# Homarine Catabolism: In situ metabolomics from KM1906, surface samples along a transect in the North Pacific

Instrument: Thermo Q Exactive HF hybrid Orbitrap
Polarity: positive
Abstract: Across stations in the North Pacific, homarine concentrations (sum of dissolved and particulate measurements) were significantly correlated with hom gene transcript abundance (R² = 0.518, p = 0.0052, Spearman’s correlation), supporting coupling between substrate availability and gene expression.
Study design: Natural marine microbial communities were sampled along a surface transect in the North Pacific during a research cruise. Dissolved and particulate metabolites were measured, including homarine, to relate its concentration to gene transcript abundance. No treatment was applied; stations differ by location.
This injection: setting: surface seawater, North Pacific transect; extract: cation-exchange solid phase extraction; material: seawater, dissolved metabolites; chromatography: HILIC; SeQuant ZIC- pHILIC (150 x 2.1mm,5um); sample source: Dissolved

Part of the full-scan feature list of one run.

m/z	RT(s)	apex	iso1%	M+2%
106.075	603	2.4e4	-	-
71.050	603	2.2e4	-	-
105.068	603	2.0e4	-	-
136.062	603	1.8e4	-	-
237.147	604	6.9e4	-	-
340.123	604	5.8e4	-	-
96.056	604	5.3e4	-	-
120.056	604	3.9e4	-	-
107.061	604	3.5e4	-	-
317.017	604	2.7e4	-	-
166.050	604	2.6e4	-	-
202.180	604	2.5e4	-	-
160.023	604	2.4e4	-	-
212.212	604	2.2e4	-	-
392.960	604	1.9e4	-	-
113.060	604	1.8e4	-	-
127.050	604	1.7e4	-	-
239.026	605	5.9e4	-	-
262.145	605	3.7e4	-	-
85.051	605	3.5e4	-	-
196.975	605	2.9e4	-	-
315.301	605	2.4e4	-	-
218.139	605	2.2e4	-	-
122.081	605	1.8e4	-	-
245.113	605	1.8e4	-	-
98.060	606	2.7e4	-	-
214.984	606	2.6e4	-	-
266.100	606	2.6e4	-	-
456.883	606	2.1e4	-	-
84.081	606	1.9e4	-	-
70.041	606	1.8e4	-	-
261.121	606	5.7e4	-	-
257.036	606	4.7e4	-	-
335.978	606	4.7e4	-	-
123.055	606	2.8e4	-	-
200.092	606	2.6e4	-	-
127.087	606	2.4e4	-	-
198.149	606	2.1e4	-	-
201.087	606	2.0e4	-	-
256.059	606	2.0e4	-	-
251.985	606	1.8e4	-	-
135.067	606	1.7e4	-	-
140.143	606	1.7e4	-	-
209.153	606	1.7e4	-	-
216.095	607	4.9e4	-	-
356.279	607	2.3e4	-	-
99.092	607	1.8e4	-	-
148.097	607	1.7e4	-	-
243.109	608	2.2e4	-	-
140.126	608	2.1e4	-	-
109.076	608	1.9e4	-	-
369.135	608	1.9e4	-	-
268.249	608	1.7e4	-	-
164.136	609	2.6e4	-	-
245.055	609	2.2e4	-	-
111.081	609	2.1e4	-	-
123.117	609	2.1e4	-	-
384.403	609	2.0e4	-	-
151.112	609	1.9e4	-	-
199.071	609	1.9e4	-	-
205.068	610	4.3e4	-	-
76.076	610	2.6e4	-	-
158.118	610	2.5e4	-	-
329.280	610	2.1e4	-	-
188.027	610	1.9e4	-	-
272.143	610	1.8e4	-	-
204.123	610	1.8e4	-	-
170.118	610	1.7e4	-	-
141.955	611	5.1e4	-	-
196.080	611	4.2e4	-	-
204.106	611	2.2e4	-	-
420.332	611	2.0e4	-	-
274.932	611	2.0e4	-	-
128.107	611	1.8e4	-	-
185.056	612	3.2e4	-	-
340.036	612	2.6e4	-	-
137.082	612	1.8e4	-	-
381.297	612	1.7e4	-	-
87.064	612	1.6e4	-	-
207.038	613	3.9e4	-	-
117.066	613	3.1e4	-	-
73.085	613	1.7e4	-	-
179.037	614	1.1e5	-	-
149.063	614	3.9e4	-	-
168.032	614	2.1e4	-	-
66.035	614	1.7e4	-	-
132.066	615	6.4e4	-	-
147.040	615	2.0e4	-	-
157.097	615	1.9e4	-	-
134.019	616	3.0e4	-	-
121.069	617	6.0e4	-	-
198.043	617	3.2e4	-	-
160.982	617	2.5e4	-	-
159.076	618	6.0e4	-	-
189.123	618	3.1e4	-	-
233.055	618	1.8e4	-	-
87.045	618	2.3e4	-	-
315.946	618	2.2e4	-	-
314.147	618	2.0e4	-	-
257.056	618	1.7e4	-	-
266.160	619	5.6e4	-	-
102.055	620	7.9e4	-	-
153.077	620	1.7e4	-	-
223.038	621	3.4e4	-	-
164.092	621	3.0e4	-	-
139.050	621	3.0e4	-	-
310.071	621	2.4e4	-	-
171.102	621	2.3e4	-	-
140.082	621	1.9e4	-	-
128.071	621	1.8e4	-	-
151.096	621	1.8e4	-	-
477.869	621	1.7e4	-	-
267.002	622	5.2e4	-	-
193.095	622	2.9e4	-	-
240.065	622	2.8e4	-	-
270.012	622	2.5e4	-	-
211.071	622	2.0e4	-	-
89.060	622	1.6e4	-	-
245.020	623	4.6e4	-	-
242.045	623	3.5e4	-	-
248.030	624	2.3e4	-	-
315.920	624	1.9e4	-	-
183.040	625	2.6e4	-	-
291.994	625	2.5e4	-	-
205.061	625	1.9e4	-	-
109.076	625	1.8e4	-	-
126.091	625	1.6e4	-	-
203.103	626	3.2e4	-	-
139.112	626	1.7e4	-	-
146.081	627	5.9e4	-	-
202.922	627	1.9e4	-	-
162.929	627	1.7e4	-	-
269.044	628	2.3e4	-	-
189.113	629	2.5e4	-	-
173.128	629	2.3e4	-	-
188.128	629	1.7e4	-	-
105.069	629	1.7e4	-	-
289.139	630	1.1e5	-	-
126.022	630	9.6e4	-	-
347.145	630	3.6e4	-	-
210.076	630	2.2e4	-	-
245.056	630	1.8e4	-	-
136.076	630	1.6e4	-	-
256.165	631	2.0e4	-	-
92.071	631	1.9e4	-	-
161.092	631	1.7e4	-	-
318.939	632	3.2e4	-	-
250.128	632	2.8e4	-	-
112.039	632	1.9e4	-	-
211.097	634	2.0e4	-	-
229.118	634	1.8e4	-	-
249.013	634	1.7e4	-	-
169.986	634	4.5e4	-	-
384.358	634	1.7e4	-	-
122.071	634	1.6e4	-	-
192.123	635	7.5e4	-	-
140.034	635	4.8e4	-	-
150.128	635	3.8e4	-	-
148.004	635	3.8e4	-	-
215.037	635	3.4e4	-	-
129.041	635	2.9e4	-	-
112.040	635	2.3e4	-	-
202.144	635	1.8e4	-	-
303.051	635	1.8e4	-	-
127.050	635	1.6e4	-	-
189.087	636	2.7e4	-	-
385.099	636	2.3e4	-	-
279.975	636	2.2e4	-	-
135.055	636	2.0e4	-	-
170.045	636	1.8e4	-	-
189.985	636	1.7e4	-	-
202.180	636	1.6e4	-	-
214.003	637	4.7e4	-	-
171.074	637	4.2e4	-	-
343.154	638	1.8e4	-	-
202.108	638	1.7e4	-	-
128.107	638	1.7e4	-	-
104.107	639	5.6e4	-	-
131.051	639	2.4e4	-	-
304.248	639	2.4e4	-	-
529.927	639	2.1e4	-	-
392.960	639	1.9e4	-	-
154.025	639	1.8e4	-	-
99.067	639	1.8e4	-	-
507.946	639	1.7e4	-	-
124.039	640	9.6e4	-	-
294.155	640	4.5e4	-	-
132.043	640	3.8e4	-	-
195.069	640	2.0e4	-	-
115.087	640	1.8e4	-	-
175.108	641	4.2e4	-	-
141.066	642	2.8e4	-	-
358.201	642	1.8e4	-	-
148.034	642	1.6e4	-	-
191.074	643	2.4e4	-	-
195.088	644	2.0e4	-	-
220.925	644	1.8e4	-	-
253.148	645	4.2e4	-	-
92.071	645	1.8e4	-	-
208.127	646	2.7e4	-	-
